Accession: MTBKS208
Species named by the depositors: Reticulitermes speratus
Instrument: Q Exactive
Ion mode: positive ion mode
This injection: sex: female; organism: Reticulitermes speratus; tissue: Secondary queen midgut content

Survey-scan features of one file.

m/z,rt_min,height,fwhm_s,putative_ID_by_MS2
880.7190,45.08,3.2e6,10,
901.6481,45.08,6.7e5,10,
885.6751,45.08,2.2e5,12,
818.7241,45.15,8.7e5,29,
839.6534,45.15,3.4e5,27,
801.6379,45.19,2.7e5,17,
792.7084,45.22,1.1e6,25,
780.7083,45.22,7.6e5,14,TG 45:1; C48H90O6 [M+NH4]+
813.6384,45.22,4.2e5,25,
948.7876,45.22,2.6e5,27,
797.6635,45.22,1.4e5,25,
840.6568,45.34,1.8e5,27,
853.6688,45.47,2.1e5,21,
844.7398,45.50,7.3e5,17,C53H98NO6+
832.7398,45.50,5.2e5,21,C52H94O6 [M+NH4]+
865.6690,45.50,2.7e5,17,
806.7240,45.54,5.6e5,24,TG 47:2; C50H92O6 [M+NH4]+
827.6535,45.54,2.1e5,26,
896.7711,45.65,2.0e5,14,
924.7877,45.71,3.5e5,11,
858.7551,45.71,2.7e5,14,TG 51:4; C54H96O6 [M+NH4]+
950.8032,45.75,6.1e5,10,
971.7327,45.75,2.4e5,10,
768.7084,45.91,1.4e5,11,
794.7241,45.94,2.0e6,11,
815.6535,45.94,6.5e5,11,
924.7877,45.94,3.3e5,10,
799.6793,45.94,1.9e5,11,
820.7398,46.00,3.9e6,14,TG 48:2; C51H94O6 [M+NH4]+
841.6689,46.00,1.2e6,14,
950.8029,46.00,6.0e5,10,
825.6948,46.00,4.3e5,14,
971.7329,46.00,2.5e5,10,
808.7398,46.26,1.3e6,14,
829.6692,46.26,5.1e5,12,
813.6954,46.26,1.5e5,12,
855.6845,46.29,7.1e5,18,
893.7003,46.29,3.5e5,18,
846.7554,46.33,4.2e6,18,TG 50:3; C53H96O6 [M+NH4]+
834.7557,46.33,2.3e6,16,TG 49:2; C52H96O6 [M+NH4]+
872.7710,46.33,1.3e6,14,
867.6845,46.33,1.2e6,18,
851.7105,46.33,3.9e5,20,
839.7108,46.33,2.4e5,14,
898.7869,46.43,1.1e6,11,
919.7163,46.43,3.7e5,11,
860.7709,46.49,6.4e5,19,C54H98O6 [M+NH4]+
881.7004,46.49,2.4e5,17,
886.7869,46.72,2.5e5,14,
796.7430,46.87,2.0e5,12,
822.7556,46.90,2.5e6,9,TG 48:1; C51H96O6 [M+NH4]+
843.6848,46.90,6.0e5,21,
827.7110,46.90,2.6e5,9,
848.7714,46.97,1.6e7,10,TG 50:2; C53H98O6 [M+NH4]+
869.7003,46.97,3.7e6,12,
853.7261,46.97,1.3e6,12,C53H98NaO6+
924.8022,46.97,2.4e5,8,
895.7162,47.07,1.8e6,15,
879.7420,47.07,5.8e5,15,
874.7870,47.10,7.7e6,15,
926.8177,47.13,2.9e5,13,C59H104O6 [M+NH4]+
900.8028,47.16,1.4e7,9,
921.7317,47.16,3.0e6,9,
905.7575,47.16,1.1e6,9,
810.7568,47.16,1.5e5,11,
836.7712,47.19,1.6e6,11,TG 49:1; C52H98O6 [M+NH4]+
857.7005,47.19,3.4e5,11,
862.7870,47.22,4.5e6,10,C54H104NO6+
883.7162,47.22,1.1e6,12,
867.7421,47.22,3.2e5,12,
909.7318,47.39,3.7e5,13,
888.8026,47.42,1.2e6,13,TG 53:3; C56H102O6 [M+NH4]+
824.7710,47.77,2.0e5,9,
897.7321,47.80,3.8e6,12,
850.7870,47.80,3.4e6,10,
871.7170,47.80,5.0e5,9,
855.7420,47.80,2.1e5,11,
876.8030,47.83,2.6e7,10,TG 52:2; C55H102O6 [M+NH4]+
881.7577,47.83,1.5e6,12,
327.0081,47.83,2.8e5,1664,
329.0050,47.83,2.7e5,1594,
577.5190,47.83,1.5e5,8,
902.8183,47.87,3.1e7,12,TG 54:3; C57H104O6 [M+NH4]+
907.7729,47.87,1.4e6,12,C57H104NaO6+
259.1903,47.87,2.4e5,2049,C14H27O4+
603.5355,47.87,2.0e5,12,
923.7472,47.90,4.0e6,14,
928.8338,47.96,1.6e5,21,
890.8185,48.06,4.3e6,10,TG 53:2; C56H104O6 [M+NH4]+
864.8026,48.06,1.3e6,10,TG 51:1; C54H102O6 [M+NH4]+
911.7474,48.06,1.2e6,10,
895.7734,48.06,3.7e5,10,
885.7319,48.06,3.3e5,10,
916.8340,48.21,2.2e5,14,
878.8183,48.61,1.5e6,9,C55H108NO6+
899.7477,48.61,3.2e5,12,
904.8341,48.65,5.0e6,9,TG 54:2; C57H106O6 [M+NH4]+
925.7632,48.65,1.1e6,10,
909.7891,48.65,3.6e5,10,
930.8497,48.76,3.5e5,13,
892.8340,48.85,2.7e5,10,TG 53:1; C56H106O6 [M+NH4]+
918.8495,48.85,2.4e5,9,C58H108O6 [M+NH4]+
906.8496,49.37,3.9e5,9,
932.8656,49.40,1.7e5,12,C59H110O6 [M+NH4]+
360.9902,54.79,2.0e5,55,
354.1153,55.06,2.1e5,459,
419.3156,56.18,4.5e5,344,
269.2111,56.97,1.5e5,838,
372.1260,57.62,1.7e5,433,
513.0902,57.62,1.4e5,382,
597.8044,58.25,1.5e5,262,
379.0136,58.29,8.6e5,408,
571.9052,58.29,5.0e5,283,
393.0656,58.29,3.7e5,408,
275.1178,58.36,4.2e5,580,
261.0658,58.48,3.3e5,617,
262.0502,58.48,2.6e5,498,
573.9005,58.59,2.5e6,283,
513.8430,58.59,5.1e5,283,
294.1487,58.59,4.4e5,507,
633.9581,58.59,3.1e5,283,
530.8697,58.59,2.6e5,246,
554.8694,58.59,1.5e5,283,
380.0161,58.62,1.6e5,339,
362.9909,58.66,2.4e5,493,
414.1731,58.69,8.1e5,471,
340.0634,58.69,1.6e5,467,
243.0193,58.77,1.5e5,523,
220.0393,58.98,2.0e5,505,
280.0967,59.17,5.3e5,509,
415.1757,59.31,1.7e5,463,
